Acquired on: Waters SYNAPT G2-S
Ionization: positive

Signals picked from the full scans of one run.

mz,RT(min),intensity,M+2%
325.158,2.95,1.0e3,-
251.160,2.95,9.8e2,-
194.115,2.95,9.4e2,-
368.133,2.95,5.5e2,-
253.139,3.03,1.8e3,-
295.112,3.03,1.8e3,-
147.078,3.03,1.6e3,-
173.130,3.03,1.6e3,-
217.119,3.03,1.4e3,-
161.131,3.03,1.1e3,-
307.148,3.03,1.1e3,-
191.141,3.03,1.1e3,-
223.060,3.03,9.7e2,-
471.178,3.03,9.1e2,-
249.070,3.03,7.2e2,-
182.055,3.03,6.2e2,-
187.124,3.03,3.9e2,-
189.089,3.09,1.9e3,-
323.143,3.09,8.7e2,-
301.069,3.09,5.4e2,-
265.140,3.14,1.9e3,-
261.107,3.14,1.3e3,-
415.086,3.14,1.1e3,-
201.123,3.22,2.0e3,-
173.094,3.22,1.7e3,-
252.121,3.22,1.7e3,-
465.165,3.22,1.5e3,-
405.109,3.22,1.5e3,-
249.144,3.22,1.4e3,-
146.058,3.28,1.8e3,-
235.091,3.28,1.8e3,-
313.103,3.28,1.3e3,-
271.149,3.28,8.0e2,-
229.138,3.36,1.9e3,-
371.162,3.36,1.9e3,-
473.193,3.36,1.8e3,-
232.098,3.36,1.3e3,-
337.159,3.36,1.3e3,-
277.138,3.36,1.0e3,-
179.063,3.36,7.9e2,-
